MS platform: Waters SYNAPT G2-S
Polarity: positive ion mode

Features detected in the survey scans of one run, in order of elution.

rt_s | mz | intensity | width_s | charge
435 | 177.126 | 1.4e2 | 5 | -
436 | 521.332 | 9.3e1 | 8 | -
437 | 70.065 | 1.0e2 | 9 | -
440 | 275.046 | 2.0e2 | 17 | -
441 | 159.057 | 2.6e2 | 8 | -
441 | 182.189 | 3.1e2 | 8 | -
441 | 157.044 | 2.5e2 | 5 | -
441 | 170.095 | 9.9e1 | 8 | -
443 | 111.092 | 3.3e2 | 19 | -
443 | 507.999 | 2.2e2 | 12 | -
444 | 199.178 | 1.4e2 | 6 | -
444 | 609.383 | 3.7e2 | 10 | -
444 | 149.022 | 2.3e2 | 5 | -
444 | 125.025 | 1.5e2 | 27 | -
445 | 170.129 | 2.9e2 | 7 | -
445 | 936.234 | 1.9e2 | 7 | -
445 | 157.974 | 1.3e2 | 6 | -
446 | 59.060 | 1.8e2 | 12 | -
447 | 150.111 | 3.1e2 | 11 | -
447 | 261.126 | 2.0e2 | 8 | -
449 | 139.123 | 1.8e2 | 20 | -
449 | 338.966 | 1.2e2 | 5 | -
451 | 339.178 | 2.5e2 | 6 | -
451 | 102.968 | 2.4e2 | 14 | -
451 | 565.358 | 1.5e2 | 5 | -
451 | 172.943 | 9.2e1 | 5 | -
453 | 183.114 | 1.9e2 | 10 | -
454 | 740.458 | 3.6e2 | 3 | -
454 | 161.096 | 1.7e2 | 6 | -
454 | 182.153 | 1.4e2 | 12 | -
455 | 226.191 | 2.8e2 | 10 | -
456 | 1000.486 | 3.7e2 | 5 | 3
456 | 1006.820 | 2.2e2 | 10 | -
456 | 561.205 | 2.1e2 | 13 | -
456 | 577.174 | 2.0e2 | 5 | -
456 | 187.124 | 1.8e2 | 11 | -
456 | 157.975 | 1.6e2 | 5 | -
456 | 413.195 | 1.7e2 | 10 | -
456 | 384.232 | 1.7e2 | 10 | -
456 | 784.487 | 2.7e2 | 13 | -
456 | 187.143 | 2.7e2 | 17 | -
456 | 167.153 | 2.4e2 | 11 | -
456 | 1001.499 | 2.3e2 | 9 | -
456 | 759.231 | 2.0e2 | 5 | -
458 | 273.166 | 2.9e2 | 9 | -
461 | 828.513 | 2.6e2 | 7 | -
462 | 301.073 | 1.5e2 | 9 | -
466 | 180.174 | 2.6e2 | 8 | -
467 | 768.128 | 3.1e2 | 12 | -
467 | 384.563 | 2.4e2 | 8 | -
469 | 136.063 | 3.6e2 | 15 | -
470 | 150.112 | 3.5e2 | 5 | -
473 | 1078.713 | 2.8e2 | 12 | -
480 | 136.061 | 2.2e2 | 14 | -
482 | 256.963 | 3.4e2 | 16 | -
484 | 82.997 | 3.7e2 | 23 | -
585 | 343.227 | 3.7e2 | 57 | -
593 | 579.181 | 2.3e2 | 11 | -
602 | 242.238 | 2.8e2 | 17 | -
602 | 166.086 | 1.8e2 | 17 | -
604 | 124.024 | 3.7e2 | 29 | -
604 | 171.148 | 2.5e2 | 9 | -
611 | 507.992 | 2.3e2 | 18 | -
611 | 790.096 | 2.2e2 | 21 | -
613 | 601.511 | 3.3e2 | 18 | -
613 | 259.254 | 2.8e2 | 13 | -
613 | 150.113 | 2.8e2 | 17 | -
613 | 345.243 | 2.6e2 | 30 | -
622 | 925.506 | 2.7e2 | 19 | -
622 | 114.036 | 1.7e2 | 11 | -
624 | 385.062 | 3.5e2 | 31 | -
624 | 577.513 | 3.2e2 | 13 | -
626 | 341.305 | 3.2e2 | 15 | -
626 | 668.520 | 2.4e2 | 28 | -
628 | 770.118 | 3.2e2 | 101 | -
628 | 497.337 | 2.6e2 | 25 | -
630 | 521.642 | 2.3e2 | 16 | -
638 | 888.556 | 2.1e2 | 11 | -
638 | 365.105 | 1.8e2 | 34 | -
639 | 429.032 | 2.1e2 | 8 | -
640 | 340.227 | 2.0e2 | 18 | -
640 | 950.280 | 1.9e2 | 25 | -
642 | 261.127 | 3.7e2 | 12 | -
642 | 1005.315 | 3.3e2 | 12 | 1
642 | 790.098 | 3.2e2 | 11 | -
642 | 343.230 | 2.5e2 | 20 | -
642 | 395.274 | 2.4e2 | 18 | -
642 | 410.025 | 1.2e2 | 17 | -
644 | 369.243 | 2.7e2 | 24 | -
644 | 933.530 | 2.6e2 | 24 | -
647 | 326.192 | 3.1e2 | 34 | -
647 | 330.250 | 2.7e2 | 21 | -
647 | 229.086 | 2.1e2 | 17 | -
647 | 445.286 | 1.8e2 | 20 | -
649 | 859.521 | 2.6e2 | 21 | -
649 | 370.296 | 1.4e2 | 15 | -
651 | 310.233 | 3.6e2 | 24 | -
651 | 259.254 | 2.8e2 | 30 | -
651 | 1035.378 | 2.8e2 | 38 | -
651 | 602.522 | 2.2e2 | 24 | -
653 | 524.259 | 2.1e2 | 17 | -
653 | 395.312 | 2.0e2 | 31 | -
656 | 628.493 | 2.4e2 | 15 | -
656 | 327.187 | 2.3e2 | 22 | -
656 | 385.559 | 2.0e2 | 20 | -
657 | 325.211 | 2.9e2 | 24 | -
657 | 523.356 | 2.8e2 | 29 | -
657 | 227.181 | 2.5e2 | 32 | -
657 | 413.266 | 1.2e2 | 19 | -
660 | 385.239 | 3.3e2 | 13 | -
660 | 1020.364 | 2.4e2 | 10 | -
662 | 337.102 | 3.5e2 | 39 | -
662 | 293.208 | 2.9e2 | 43 | -
662 | 625.515 | 2.8e2 | 15 | -
662 | 860.530 | 1.0e2 | 10 | -
664 | 813.554 | 3.5e2 | 17 | -
664 | 373.306 | 2.8e2 | 17 | -
664 | 366.278 | 2.6e2 | 29 | -
666 | 1034.376 | 3.7e2 | 46 | 1
666 | 471.225 | 3.4e2 | 41 | -
666 | 443.291 | 1.9e2 | 17 | -
666 | 1055.349 | 1.9e2 | 15 | -
668 | 105.033 | 3.0e2 | 30 | -
668 | 339.288 | 2.6e2 | 13 | -
670 | 103.075 | 2.8e2 | 22 | -
670 | 451.299 | 2.6e2 | 59 | -
673 | 1008.347 | 3.4e2 | 22 | -
673 | 567.227 | 2.3e2 | 26 | -
673 | 522.650 | 1.9e2 | 9 | -
673 | 615.532 | 1.8e2 | 20 | -
675 | 149.024 | 3.1e2 | 30 | -
675 | 170.128 | 2.7e2 | 96 | -
675 | 1052.322 | 2.2e2 | 19 | -
677 | 319.222 | 3.5e2 | 45 | -
677 | 149.058 | 3.4e2 | 18 | -
677 | 332.329 | 2.7e2 | 13 | -
677 | 605.537 | 2.6e2 | 28 | -
677 | 357.277 | 2.0e2 | 22 | -
681 | 139.123 | 3.4e2 | 18 | -
681 | 330.318 | 3.4e2 | 22 | -
681 | 565.309 | 2.6e2 | 19 | -
681 | 628.497 | 2.5e2 | 22 | -
683 | 566.728 | 3.6e2 | 29 | -
683 | 790.098 | 2.8e2 | 16 | -
683 | 932.512 | 2.6e2 | 22 | -
686 | 344.297 | 3.4e2 | 22 | -
686 | 308.205 | 2.9e2 | 45 | -
686 | 369.240 | 2.6e2 | 47 | -
688 | 283.262 | 3.6e2 | 30 | -
688 | 297.238 | 3.3e2 | 15 | -
688 | 1004.342 | 3.2e2 | 24 | -
688 | 124.025 | 2.4e2 | 34 | -
688 | 325.209 | 2.0e2 | 11 | -
688 | 183.193 | 1.4e2 | 13 | -
690 | 874.496 | 3.3e2 | 22 | -
690 | 912.553 | 3.2e2 | 16 | -
692 | 59.060 | 2.9e2 | 88 | -
692 | 259.254 | 2.4e2 | 32 | -
692 | 236.168 | 2.3e2 | 34 | -
692 | 932.614 | 2.0e2 | 15 | -
694 | 932.538 | 3.1e2 | 47 | -
694 | 646.789 | 2.7e2 | 40 | -
694 | 535.218 | 2.5e2 | 30 | -
694 | 417.335 | 2.5e2 | 30 | -
694 | 858.503 | 2.3e2 | 17 | -
697 | 631.551 | 3.6e2 | 15 | -
697 | 524.365 | 2.7e2 | 15 | -
697 | 769.111 | 2.6e2 | 20 | -
699 | 461.320 | 3.7e2 | 20 | -
699 | 518.194 | 3.5e2 | 28 | -
699 | 258.278 | 3.3e2 | 28 | -
699 | 461.630 | 3.0e2 | 13 | -
699 | 350.253 | 2.8e2 | 26 | -
699 | 416.264 | 2.5e2 | 13 | -
699 | 429.039 | 2.4e2 | 11 | -
699 | 399.176 | 2.3e2 | 28 | -
701 | 815.543 | 3.3e2 | 19 | -
701 | 385.234 | 2.1e2 | 15 | -
701 | 566.313 | 1.9e2 | 19 | -
703 | 403.318 | 3.5e2 | 40 | -
703 | 175.132 | 3.0e2 | 49 | -
703 | 467.203 | 2.8e2 | 20 | -
703 | 89.060 | 2.2e2 | 17 | -
705 | 497.339 | 3.7e2 | 30 | -
705 | 342.267 | 3.1e2 | 21 | -
705 | 408.364 | 3.0e2 | 11 | -
705 | 1042.326 | 2.9e2 | 15 | -
705 | 948.501 | 2.5e2 | 19 | -
705 | 495.250 | 2.5e2 | 20 | -
705 | 150.112 | 2.2e2 | 32 | -
705 | 645.527 | 1.8e2 | 11 | -
705 | 385.561 | 1.7e2 | 24 | -
707 | 330.252 | 3.3e2 | 39 | -
707 | 1042.353 | 2.9e2 | 15 | 1
707 | 890.564 | 2.8e2 | 17 | -
707 | 882.309 | 2.8e2 | 15 | -
710 | 380.334 | 3.2e2 | 17 | -
710 | 437.316 | 2.5e2 | 11 | -
710 | 628.734 | 2.3e2 | 17 | -
710 | 282.279 | 2.0e2 | 15 | -
714 | 321.239 | 3.4e2 | 41 | -
714 | 645.327 | 3.2e2 | 8 | -
714 | 441.319 | 2.6e2 | 19 | -
714 | 1024.614 | 2.5e2 | 27 | -
714 | 399.270 | 2.5e2 | 36 | -
716 | 496.414 | 3.7e2 | 10 | -
716 | 628.580 | 3.4e2 | 13 | -
716 | 981.590 | 3.2e2 | 19 | -
716 | 421.326 | 2.9e2 | 27 | -
716 | 373.308 | 2.7e2 | 38 | -
716 | 540.445 | 2.1e2 | 26 | -
718 | 1034.364 | 3.5e2 | 13 | -
718 | 668.531 | 3.4e2 | 15 | -
718 | 883.533 | 1.9e2 | 26 | -
720 | 430.318 | 3.8e2 | 34 | -
720 | 646.540 | 3.7e2 | 15 | -
720 | 457.291 | 3.7e2 | 23 | -
720 | 452.392 | 3.5e2 | 21 | -
720 | 655.548 | 3.3e2 | 17 | -
720 | 591.278 | 3.0e2 | 13 | -
720 | 503.197 | 2.1e2 | 17 | -
720 | 495.240 | 2.0e2 | 24 | -
724 | 760.456 | 3.5e2 | 19 | -
724 | 563.500 | 3.4e2 | 15 | -
724 | 372.345 | 2.2e2 | 15 | -
726 | 789.532 | 3.5e2 | 23 | -
726 | 628.439 | 2.9e2 | 19 | -
726 | 644.491 | 2.6e2 | 23 | -
726 | 475.275 | 2.3e2 | 19 | -
726 | 419.313 | 2.0e2 | 28 | -
728 | 1056.357 | 3.6e2 | 23 | -
728 | 488.356 | 3.3e2 | 23 | -
728 | 905.591 | 3.2e2 | 15 | -
728 | 628.330 | 3.1e2 | 13 | -
728 | 98.984 | 2.6e2 | 21 | -
730 | 527.380 | 3.3e2 | 17 | -
730 | 227.127 | 3.1e2 | 29 | -
730 | 195.121 | 3.0e2 | 10 | -
730 | 427.309 | 2.6e2 | 21 | -
732 | 1037.383 | 3.6e2 | 13 | -
732 | 937.577 | 2.8e2 | 25 | -
732 | 604.291 | 2.7e2 | 11 | -
734 | 453.282 | 3.3e2 | 42 | -
734 | 629.728 | 2.3e2 | 25 | -
734 | 205.086 | 1.6e2 | 13 | -
737 | 876.502 | 3.8e2 | 27 | -
737 | 763.529 | 3.2e2 | 25 | -
737 | 329.315 | 2.8e2 | 21 | -
737 | 124.087 | 2.2e2 | 23 | -
739 | 377.323 | 3.3e2 | 11 | -
739 | 285.240 | 2.9e2 | 17 | -
739 | 495.387 | 2.9e2 | 29 | -
739 | 163.074 | 2.8e2 | 55 | -
739 | 350.252 | 2.7e2 | 9 | -
739 | 628.684 | 2.5e2 | 15 | -
739 | 163.038 | 2.0e2 | 15 | -
741 | 628.769 | 3.4e2 | 29 | -
741 | 421.352 | 2.1e2 | 15 | -
741 | 749.502 | 1.8e2 | 41 | -
743 | 131.085 | 1.8e2 | 13 | -
745 | 628.925 | 3.5e2 | 32 | -
745 | 628.898 | 3.3e2 | 19 | -
745 | 508.301 | 3.0e2 | 13 | -
745 | 635.353 | 2.8e2 | 13 | -
748 | 267.266 | 3.4e2 | 25 | -
748 | 627.972 | 3.3e2 | 13 | -
748 | 627.792 | 3.2e2 | 32 | -
748 | 908.532 | 3.1e2 | 29 | -
748 | 549.483 | 2.9e2 | 13 | -
750 | 171.149 | 3.5e2 | 83 | -
750 | 384.333 | 3.1e2 | 17 | -
752 | 629.592 | 3.5e2 | 25 | -
752 | 607.351 | 2.6e2 | 23 | -
752 | 639.535 | 2.4e2 | 25 | -
754 | 790.557 | 3.3e2 | 29 | -
754 | 483.368 | 2.5e2 | 31 | -
756 | 688.502 | 3.8e2 | 29 | -
756 | 628.969 | 3.5e2 | 38 | -
756 | 723.504 | 3.2e2 | 13 | -
756 | 787.486 | 2.8e2 | 27 | -
758 | 345.242 | 3.1e2 | 16 | -
758 | 627.849 | 2.8e2 | 35 | -
758 | 629.142 | 2.7e2 | 23 | -
762 | 586.527 | 3.4e2 | 42 | -
762 | 592.500 | 2.8e2 | 18 | -
764 | 299.257 | 2.9e2 | 19 | -
764 | 629.218 | 2.6e2 | 29 | -
764 | 628.213 | 2.4e2 | 11 | -
766 | 768.651 | 3.6e2 | 11 | -
766 | 888.730 | 2.6e2 | 13 | -
766 | 778.652 | 2.5e2 | 25 | -
766 | 894.595 | 2.5e2 | 25 | -
770 | 628.191 | 3.3e2 | 32 | -
772 | 591.499 | 3.8e2 | 13 | -
772 | 749.513 | 3.2e2 | 13 | -
775 | 909.591 | 3.2e2 | 25 | -
775 | 265.252 | 3.1e2 | 16 | -
775 | 397.296 | 2.1e2 | 13 | -
777 | 629.814 | 2.8e2 | 16 | -
777 | 549.410 | 2.8e2 | 21 | -
777 | 710.587 | 2.7e2 | 25 | -
779 | 627.743 | 3.3e2 | 50 | -
781 | 443.336 | 3.6e2 | 23 | -
781 | 644.496 | 3.6e2 | 16 | -
781 | 524.369 | 3.0e2 | 20 | -
781 | 629.892 | 2.7e2 | 14 | -
781 | 819.585 | 2.7e2 | 11 | -
783 | 613.477 | 3.4e2 | 38 | -
783 | 951.528 | 3.3e2 | 16 | -
783 | 633.503 | 3.3e2 | 27 | -
783 | 641.546 | 3.0e2 | 25 | -
787 | 760.569 | 3.4e2 | 36 | -
787 | 722.587 | 3.4e2 | 27 | -
787 | 782.568 | 3.2e2 | 21 | -
787 | 725.506 | 3.1e2 | 23 | -
787 | 627.669 | 3.0e2 | 46 | -
787 | 794.577 | 3.0e2 | 11 | -
787 | 329.315 | 2.9e2 | 21 | -
787 | 870.723 | 2.8e2 | 18 | -
787 | 625.358 | 2.6e2 | 11 | -
787 | 469.351 | 2.5e2 | 17 | -
789 | 772.508 | 3.8e2 | 41 | -
789 | 851.546 | 3.6e2 | 65 | -
789 | 884.533 | 3.1e2 | 32 | -
791 | 628.265 | 3.8e2 | 48 | -
791 | 783.561 | 3.7e2 | 31 | -
791 | 468.392 | 3.6e2 | 18 | -
791 | 581.317 | 3.6e2 | 16 | -
791 | 573.483 | 3.0e2 | 16 | -
791 | 261.125 | 2.9e2 | 11 | -
791 | 812.611 | 2.8e2 | 27 | -
791 | 850.543 | 2.8e2 | 23 | -
793 | 628.028 | 3.5e2 | 27 | -
793 | 872.731 | 3.4e2 | 23 | -
793 | 639.382 | 2.7e2 | 25 | -
793 | 439.340 | 2.5e2 | 13 | -
795 | 629.911 | 2.8e2 | 25 | -
797 | 909.705 | 3.6e2 | 13 | -
797 | 151.096 | 3.4e2 | 52 | -
797 | 750.617 | 3.3e2 | 27 | -
797 | 591.524 | 2.7e2 | 25 | -
797 | 629.090 | 2.7e2 | 27 | -
797 | 901.499 | 2.5e2 | 13 | -
800 | 885.719 | 3.3e2 | 9 | -
800 | 429.313 | 2.7e2 | 18 | -
802 | 565.347 | 3.4e2 | 27 | -
802 | 901.709 | 3.1e2 | 29 | -
804 | 947.505 | 3.6e2 | 8 | -
804 | 944.482 | 3.5e2 | 10 | -
804 | 383.306 | 3.3e2 | 32 | -
804 | 786.595 | 2.0e2 | 21 | -
806 | 663.450 | 3.3e2 | 50 | -
806 | 669.394 | 3.1e2 | 25 | -
806 | 629.438 | 3.0e2 | 21 | -
806 | 344.297 | 2.9e2 | 33 | -
808 | 519.400 | 3.6e2 | 69 | -
808 | 628.416 | 3.6e2 | 21 | 3
808 | 912.736 | 3.5e2 | 20 | -
808 | 951.791 | 2.9e2 | 21 | -
808 | 586.525 | 2.7e2 | 21 | -
808 | 853.717 | 2.6e2 | 27 | -
814 | 616.491 | 3.1e2 | 18 | -
814 | 482.401 | 2.5e2 | 13 | -
816 | 771.599 | 3.4e2 | 23 | -
818 | 337.272 | 3.7e2 | 22 | -
818 | 746.559 | 3.6e2 | 27 | -
818 | 629.884 | 3.0e2 | 23 | -
818 | 895.590 | 2.7e2 | 15 | -
820 | 628.936 | 3.8e2 | 13 | -
820 | 627.947 | 3.4e2 | 22 | -
820 | 953.739 | 3.3e2 | 23 | -
820 | 592.500 | 3.1e2 | 13 | -
820 | 961.770 | 2.8e2 | 27 | -
820 | 799.526 | 2.3e2 | 25 | -
822 | 772.612 | 2.9e2 | 13 | -
822 | 926.716 | 2.9e2 | 15 | -
824 | 833.611 | 3.6e2 | 31 | -
824 | 697.574 | 3.6e2 | 23 | -
824 | 906.770 | 3.3e2 | 21 | -
824 | 884.526 | 3.1e2 | 17 | -
827 | 171.149 | 3.4e2 | 36 | -
829 | 343.228 | 3.6e2 | 31 | -
829 | 628.363 | 3.1e2 | 29 | -
829 | 937.746 | 2.9e2 | 23 | -
829 | 797.622 | 2.6e2 | 17 | -
829 | 867.696 | 2.5e2 | 13 | -
829 | 778.644 | 2.4e2 | 21 | -
831 | 628.396 | 3.5e2 | 23 | 2
833 | 629.016 | 3.0e2 | 23 | -
835 | 628.236 | 3.3e2 | 16 | -
839 | 714.512 | 3.6e2 | 45 | -
839 | 271.241 | 3.4e2 | 11 | -
839 | 795.682 | 3.0e2 | 29 | -
839 | 831.586 | 2.7e2 | 11 | -
839 | 628.919 | 2.3e2 | 16 | -
841 | 57.061 | 3.5e2 | 11 | -
841 | 134.068 | 2.8e2 | 21 | -
843 | 652.406 | 3.4e2 | 8 | -
843 | 945.482 | 3.2e2 | 18 | -
845 | 629.441 | 3.8e2 | 23 | -
